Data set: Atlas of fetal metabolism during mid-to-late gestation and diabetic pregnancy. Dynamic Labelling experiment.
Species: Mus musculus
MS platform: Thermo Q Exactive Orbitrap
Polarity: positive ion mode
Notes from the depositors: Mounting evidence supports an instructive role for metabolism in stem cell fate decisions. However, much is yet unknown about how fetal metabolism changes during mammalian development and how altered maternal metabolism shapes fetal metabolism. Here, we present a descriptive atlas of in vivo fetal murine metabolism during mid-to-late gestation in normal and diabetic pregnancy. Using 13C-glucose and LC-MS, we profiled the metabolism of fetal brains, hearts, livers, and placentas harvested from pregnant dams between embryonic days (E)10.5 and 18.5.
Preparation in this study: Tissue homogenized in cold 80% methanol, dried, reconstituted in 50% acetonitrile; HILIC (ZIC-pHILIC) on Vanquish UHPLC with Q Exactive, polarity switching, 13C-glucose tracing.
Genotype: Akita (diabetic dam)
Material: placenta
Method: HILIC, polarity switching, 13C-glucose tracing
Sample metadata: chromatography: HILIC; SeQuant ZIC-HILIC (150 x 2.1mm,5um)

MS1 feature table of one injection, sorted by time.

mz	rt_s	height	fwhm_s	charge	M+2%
297.174	560	1.4e4	14	-	-
953.692	560	1.2e4	17	-	-
273.143	560	9.5e3	17	-	-
952.689	560	6.8e3	21	-	-
266.896	560	4.7e3	24	-	-
343.190	563	5.5e4	14	-	-
176.037	563	3.6e4	14	-	-
262.138	563	2.4e4	14	-	-
681.496	563	2.3e4	21	-	-
679.494	563	7.5e3	24	-	-
158.027	563	7.2e3	14	-	-
331.146	563	6.5e3	14	-	-
179.063	563	5.1e3	79	-	-
346.879	563	4.9e3	32	-	-
111.092	563	4.2e3	42	-	-
227.200	563	4.0e3	246	-	-
290.145	567	3.8e4	14	-	-
192.050	567	3.5e4	17	-	-
226.904	567	1.3e4	52	-	-
595.808	567	1.2e4	21	-	-
274.013	567	1.1e4	14	-	-
168.946	567	1.0e4	46	-	-
234.072	567	8.0e3	24	-	-
594.808	567	7.6e3	25	-	-
335.156	567	5.8e3	32	-	-
160.967	567	5.1e3	49	-	-
115.123	567	3.2e3	24	-	-
667.226	570	4.5e4	28	1	-
827.919	570	4.4e4	17	3	-
621.441	570	4.4e4	17	-	-
325.112	570	4.0e4	24	1	-
144.927	570	3.7e4	53	-	-
993.504	570	2.9e4	21	-	-
146.165	570	2.7e4	59	-	-
186.911	570	2.7e4	62	-	-
649.216	570	2.4e4	24	1	-
487.164	570	2.2e4	24	-	-
209.068	570	2.2e4	49	-	-
252.048	570	2.1e4	69	-	-
827.752	570	1.9e4	18	3	-
